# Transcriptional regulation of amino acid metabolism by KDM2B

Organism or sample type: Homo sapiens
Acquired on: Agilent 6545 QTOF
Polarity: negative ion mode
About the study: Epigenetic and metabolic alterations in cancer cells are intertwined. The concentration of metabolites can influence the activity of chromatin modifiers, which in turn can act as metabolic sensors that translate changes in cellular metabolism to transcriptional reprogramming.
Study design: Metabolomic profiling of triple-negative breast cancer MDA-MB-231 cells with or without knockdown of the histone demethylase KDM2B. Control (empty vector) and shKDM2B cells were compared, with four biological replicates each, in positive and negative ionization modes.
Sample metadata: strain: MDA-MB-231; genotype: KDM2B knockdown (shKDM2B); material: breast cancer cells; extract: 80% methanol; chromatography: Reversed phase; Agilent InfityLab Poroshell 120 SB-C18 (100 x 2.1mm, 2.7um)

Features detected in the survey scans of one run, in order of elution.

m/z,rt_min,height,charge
396.9924,13.37,1.1e5,-
458.9903,13.37,1.0e5,-
244.9850,13.37,6.8e4,-
164.9264,13.37,6.2e4,-
498.2908,13.37,3.6e4,-
243.1603,13.39,1.9e5,1
397.0110,13.39,1.2e5,-
329.1758,13.39,7.0e4,-
269.0019,13.39,4.2e4,-
266.1151,13.40,2.0e5,1
245.0016,13.40,5.4e4,-
269.1393,13.40,4.7e4,-
223.1338,13.41,3.8e4,-
363.0070,13.42,1.0e5,-
227.1284,13.42,4.8e4,-
651.0487,13.42,3.8e4,-
287.0124,13.43,4.6e4,-
117.0179,13.44,1.8e5,-
374.9898,13.44,1.7e5,-
495.0095,13.44,8.6e4,-
394.9949,13.45,8.9e4,-
609.0393,13.45,6.7e4,-
283.1915,13.45,6.0e4,-
325.1486,13.47,1.5e5,1
529.0312,13.47,1.4e5,-
485.0052,13.47,1.1e5,-
488.9987,13.47,9.8e4,-
322.9939,13.48,1.4e5,-
507.0283,13.48,9.2e4,-
461.0060,13.48,9.1e4,-
427.0204,13.48,8.1e4,-
287.1505,13.48,3.9e4,-
449.0239,13.50,1.5e5,-
396.9924,13.50,1.0e5,-
239.1287,13.51,3.7e5,1
213.1494,13.51,6.8e4,-
195.1383,13.51,4.1e4,-
375.0067,13.53,1.0e5,-
505.0122,13.55,2.4e5,-
499.0218,13.55,1.3e5,-
481.0306,13.55,1.3e5,-
452.9986,13.55,1.1e5,-
332.0421,13.55,1.1e5,-
273.1711,13.55,5.7e4,-
573.0393,13.55,5.1e4,-
673.0524,13.55,4.1e4,-
538.0213,13.55,3.8e4,-
471.0082,13.56,1.2e5,-
453.0179,13.56,1.1e5,1
429.0173,13.56,1.1e5,-
334.9941,13.56,9.9e4,-
380.9981,13.56,9.2e4,-
376.9852,13.56,8.6e4,-
603.0480,13.56,4.1e4,-
520.0301,13.57,4.5e4,-
623.0137,13.57,4.4e4,-
289.0732,13.58,5.8e4,-
253.1448,13.58,5.0e4,-
317.1975,13.58,4.5e4,-
301.2022,13.58,4.4e4,-
313.1486,13.59,8.2e4,1
259.1916,13.59,4.9e4,-
519.0275,13.60,2.3e5,-
485.1927,13.60,1.7e5,1
243.1603,13.60,1.2e5,1
475.0210,13.60,1.1e5,-
399.0076,13.60,1.1e5,-
337.0294,13.60,8.1e4,-
381.0171,13.61,8.9e4,-
244.9851,13.61,6.5e4,-
581.0047,13.61,6.1e4,-
286.9952,13.61,4.3e4,-
326.9888,13.64,8.0e4,-
299.1869,13.64,6.1e4,-
277.1810,13.64,5.8e4,-
615.0103,13.64,5.7e4,-
215.1648,13.67,1.7e5,1
355.1762,13.67,1.1e5,1
513.0180,13.67,1.1e5,-
567.0287,13.67,7.3e4,-
575.0156,13.67,6.8e4,-
323.0138,13.67,1.3e5,-
543.0467,13.67,1.2e5,-
270.1715,13.67,9.5e4,-
324.9902,13.67,6.4e4,-
613.0109,13.67,6.0e4,-
573.0017,13.67,5.4e4,-
605.0252,13.67,4.3e4,-
551.0338,13.69,1.8e5,-
490.9951,13.69,1.3e5,-
509.0242,13.69,9.5e4,-
425.0055,13.69,9.4e4,-
337.0093,13.69,8.4e4,-
99.0073,13.69,3.7e4,-
407.0141,13.69,8.0e4,-
603.0099,13.69,3.8e4,-
244.1379,13.71,1.4e5,-
565.0124,13.71,1.3e5,-
525.0183,13.71,7.6e4,-
286.9962,13.71,4.4e4,-
237.1494,13.73,9.0e4,-
677.0254,13.73,4.4e4,-
365.0236,13.75,6.6e4,-
573.0190,13.75,5.1e4,-
607.0610,13.75,4.0e4,-
163.0388,13.77,5.5e4,-
330.0490,13.77,5.4e4,-
311.0130,13.77,3.7e4,-
375.0535,13.78,3.1e5,1
355.0000,13.78,1.3e5,-
329.0468,13.78,8.0e4,-
457.0123,13.78,7.9e4,-
563.0164,13.80,7.8e4,-
363.0071,13.80,7.3e4,-
627.0272,13.80,7.1e4,-
575.0548,13.80,6.6e4,-
267.1605,13.80,6.6e4,-
547.0210,13.81,1.4e5,-
452.9986,13.81,1.2e5,-
380.9982,13.81,9.9e4,-
535.0225,13.81,8.9e4,-
428.9984,13.81,8.5e4,-
545.0431,13.81,7.6e4,-
645.0188,13.81,5.0e4,-
659.0350,13.81,4.7e4,-
329.2337,13.81,4.2e4,-
635.0555,13.81,3.8e4,-
307.1588,13.81,3.6e4,-
533.0418,13.82,1.5e5,-
527.0144,13.82,9.3e4,-
339.0077,13.82,6.9e4,-
537.0179,13.84,2.2e5,-
287.0127,13.84,4.6e4,-
295.0605,13.84,3.8e4,-
561.0365,13.85,1.3e5,1
396.9924,13.85,1.1e5,-
513.0181,13.85,9.5e4,-
316.9847,13.85,8.6e4,-
631.0430,13.85,5.0e4,-
283.1915,13.86,1.0e5,1
161.0444,13.86,5.4e4,-
392.9978,13.86,9.3e4,-
511.0208,13.86,9.0e4,-
194.0296,13.86,5.7e4,-
579.0287,13.87,1.4e5,-
429.0173,13.87,9.8e4,-
431.0139,13.87,8.9e4,-
383.0147,13.87,7.9e4,-
313.1486,13.89,2.4e5,1
360.9910,13.90,1.1e5,-
511.0399,13.90,1.0e5,-
375.0068,13.90,8.6e4,-
518.1787,13.90,8.0e4,1
187.0425,13.90,5.2e4,-
201.0220,13.92,4.1e4,-
238.0372,13.92,4.3e4,-
327.1641,13.93,1.9e5,1
322.9936,13.93,1.2e5,-
461.0050,13.93,8.6e4,-
301.2023,13.93,5.9e4,-
324.9912,13.93,5.6e4,-
607.0227,13.93,5.3e4,-
187.1334,13.96,9.6e4,-
428.9984,13.96,7.8e4,-
394.9950,13.96,7.5e4,-
333.0381,13.96,6.6e4,-
336.1459,13.98,6.0e4,-
162.0187,13.99,1.1e5,-
163.0390,13.99,5.5e4,-
160.9757,13.99,4.9e4,-
287.2232,14.01,1.5e5,1
427.0203,14.01,7.8e4,-
257.1760,14.01,7.7e4,-
577.0123,14.01,6.5e4,-
300.9916,14.01,5.2e4,-
513.0374,14.02,1.1e5,1
427.0017,14.02,8.0e4,-
395.0132,14.02,7.8e4,-
567.0079,14.02,7.0e4,-
329.0041,14.02,6.0e4,-
314.9883,14.02,4.8e4,-
355.0000,14.03,1.1e5,-
299.1870,14.03,9.5e4,1
577.0309,14.03,7.3e4,-
406.9949,14.03,7.0e4,-
571.0406,14.03,6.6e4,-
397.0108,14.03,6.5e4,-
503.0160,14.04,1.1e5,-
479.0156,14.04,9.1e4,-
374.9891,14.04,8.3e4,-
333.0181,14.04,4.9e4,-
615.0487,14.05,9.3e4,-
457.0106,14.05,9.2e4,-
513.0181,14.05,8.5e4,-
269.1759,14.05,5.9e4,-
244.9852,14.05,5.9e4,-
599.0359,14.05,5.8e4,-
479.0333,14.06,8.7e4,-
269.0042,14.06,3.7e4,-
493.0118,14.07,9.9e4,-
647.0152,14.07,5.3e4,-
329.1969,14.09,3.9e4,-
345.0617,14.10,4.3e4,-
470.0977,14.11,4.0e4,-
485.0053,14.12,1.3e5,-
531.0278,14.12,1.2e5,-
539.0356,14.12,8.4e4,-
517.0117,14.13,1.3e5,-
394.9949,14.13,7.5e4,-
161.0444,14.13,5.7e4,-
609.0189,14.13,5.1e4,-
563.0333,14.14,9.8e4,-
419.0141,14.14,9.7e4,-
265.1421,14.15,9.5e4,-
245.0659,14.15,6.5e4,-
333.0382,14.15,6.3e4,-
346.1781,14.17,1.5e5,1
553.0126,14.17,9.7e4,-
541.0309,14.17,8.3e4,-
429.0171,14.17,8.1e4,-
355.0000,14.18,1.0e5,-
479.0150,14.18,8.8e4,-
615.0100,14.18,8.1e4,-
424.1195,14.19,2.7e5,1
451.0387,14.19,1.2e5,-
413.0049,14.19,9.9e4,-
287.0395,14.19,5.2e4,-
470.1243,14.19,4.9e4,-
297.1166,14.20,2.0e5,1
583.0412,14.20,1.5e5,-
611.0344,14.20,9.2e4,-
511.0208,14.20,8.8e4,-
263.1655,14.20,7.6e4,-
523.0010,14.21,1.5e5,-
631.0234,14.22,4.3e4,-
639.0699,14.22,4.3e4,-
396.9920,14.24,6.2e4,-
162.9815,14.24,6.1e4,-
593.0460,14.25,8.5e4,-
577.0121,14.25,7.6e4,1
540.9936,14.25,7.6e4,-
300.9917,14.25,5.4e4,-
659.0327,14.25,4.1e4,-
565.0504,14.26,1.4e5,-
348.0601,14.26,5.0e4,-
301.1665,14.26,4.0e4,-
647.0142,14.27,7.0e4,-
625.0538,14.27,6.5e4,-
623.0355,14.27,5.5e4,-
293.0688,14.27,4.7e4,-
691.0425,14.27,4.4e4,-
339.1634,14.28,1.4e5,1
287.2232,14.28,1.1e5,1
545.0423,14.28,9.5e4,-
521.0060,14.28,9.0e4,-
395.0131,14.28,6.2e4,-
333.0384,14.28,5.7e4,-
365.0241,14.28,4.9e4,-
741.0395,14.28,4.0e4,-
416.9981,14.29,9.9e4,-
380.9975,14.29,7.8e4,-
575.0157,14.29,7.0e4,-
287.0395,14.29,5.2e4,-
278.0579,14.29,4.0e4,-
591.0284,14.29,7.1e4,1
375.0066,14.29,6.5e4,-
621.0399,14.29,4.8e4,-
541.0300,14.30,7.2e4,-
570.0272,14.30,4.0e4,-
601.0304,14.31,1.6e5,-
453.2867,14.31,1.5e5,1
615.0482,14.31,1.0e5,-
557.0247,14.31,8.6e4,-
449.0053,14.31,8.1e4,-
585.0184,14.31,7.8e4,-
376.9855,14.31,4.9e4,-
665.0444,14.32,7.9e4,-
428.9984,14.32,7.0e4,-
595.0422,14.32,6.2e4,1
201.1491,14.33,2.3e5,-
549.0184,14.33,1.2e5,-
573.0001,14.33,8.7e4,-
259.1916,14.33,3.8e4,-
251.9693,14.33,3.7e4,-
677.0252,14.33,3.7e4,-
173.0269,14.34,1.6e5,-
555.0082,14.34,1.6e5,-
451.0024,14.34,8.6e4,-
443.0136,14.34,8.4e4,-
301.2022,14.34,3.7e4,-
569.0239,14.35,1.8e5,-
597.0181,14.35,1.2e5,-
511.0208,14.35,9.9e4,-
331.0462,14.35,8.9e4,-
439.0012,14.35,7.6e4,-
227.1647,14.35,6.7e4,-
647.0555,14.35,6.1e4,-
364.0679,14.35,4.2e4,-
567.0076,14.36,8.8e4,-
395.2443,14.36,8.8e4,-
289.0732,14.36,8.0e4,-
607.0209,14.36,5.7e4,-
671.0356,14.36,4.6e4,-
164.9264,14.37,4.5e4,-
365.0237,14.38,4.1e4,-
173.1177,14.40,1.6e5,-
357.2289,14.40,6.9e4,1
529.0110,14.41,1.0e5,-
603.0074,14.41,6.7e4,-
463.0210,14.41,5.9e4,-
301.1219,14.41,4.6e4,-
447.1346,14.42,1.2e5,1
633.0376,14.42,1.1e5,-
497.0245,14.42,8.8e4,-
559.0220,14.42,8.7e4,-
471.0079,14.42,8.5e4,1
575.0153,14.42,7.2e4,-
283.1916,14.42,6.9e4,-
595.0216,14.42,6.5e4,-
577.0310,14.42,6.1e4,-
675.0496,14.42,5.8e4,-
607.0595,14.42,5.0e4,-
360.9912,14.42,4.5e4,-
653.0465,14.42,4.4e4,-
269.0057,14.42,3.7e4,-
651.0294,14.43,9.7e4,-
465.0179,14.43,9.4e4,-
481.0119,14.43,7.0e4,-
543.0273,14.43,7.0e4,-
395.0130,14.43,6.9e4,-
609.0195,14.43,6.2e4,-
617.0262,14.43,5.9e4,-
390.2402,14.43,9.4e4,-
613.0321,14.43,7.7e4,1
647.0557,14.43,6.6e4,-
627.0483,14.43,4.5e4,-
331.2491,14.43,4.2e4,-
327.1640,14.44,1.4e5,-
164.8352,14.44,4.2e4,-
453.2868,14.45,2.2e5,1
291.1606,14.45,6.8e4,-
285.2071,14.46,1.2e5,1
229.1809,14.46,7.6e4,-
241.1445,14.46,4.9e4,-
419.0133,14.47,6.6e4,-
213.1494,14.47,4.5e4,-
539.0153,14.48,6.2e4,-
249.1498,14.48,7.1e4,-
533.0064,14.49,1.0e5,-
394.9951,14.49,4.9e4,-
301.0123,14.49,4.4e4,-
161.0444,14.50,4.6e4,-
545.0419,14.51,7.8e4,-
619.0223,14.52,1.4e5,-
351.1817,14.52,7.8e4,1
481.0306,14.52,7.1e4,-
647.0140,14.52,6.9e4,-
384.9918,14.52,5.3e4,-
376.9857,14.52,4.3e4,-
289.0871,14.53,1.8e5,-
437.0036,14.53,9.1e4,-
329.1969,14.53,7.6e4,-
451.0386,14.53,7.3e4,-
693.0390,14.53,6.7e4,-
381.0180,14.53,5.6e4,-
365.0243,14.53,4.4e4,-
407.0785,14.54,1.5e5,1
637.0117,14.54,1.0e5,-
430.9946,14.54,7.0e4,-
639.0295,14.54,4.5e4,-
497.0059,14.55,8.1e4,-
433.0110,14.55,8.0e4,-
481.0115,14.55,8.0e4,-
238.0717,14.55,4.3e4,-
533.0418,14.56,1.0e5,-
629.0255,14.56,9.8e4,-
581.0245,14.56,9.6e4,-
577.0311,14.56,6.4e4,-
623.0359,14.56,5.1e4,-
229.1442,14.56,4.8e4,-
455.0971,14.57,2.5e5,1
454.1001,14.57,1.2e5,-
411.0906,14.57,1.1e5,1
535.0021,14.57,8.8e4,-
661.0336,14.57,8.1e4,-
595.0421,14.57,7.6e4,-
540.9923,14.57,7.5e4,-
589.0319,14.57,7.0e4,-
371.0537,14.57,6.0e4,-
479.0329,14.57,5.7e4,-
627.0093,14.57,4.8e4,-
639.0689,14.57,4.8e4,-
743.0351,14.57,4.0e4,-
417.0602,14.58,2.0e5,1
301.2022,14.58,1.3e5,1
475.0012,14.58,7.9e4,-
464.9992,14.58,7.8e4,-
575.0536,14.58,5.8e4,-
397.0105,14.58,5.3e4,-
286.9964,14.58,4.2e4,-
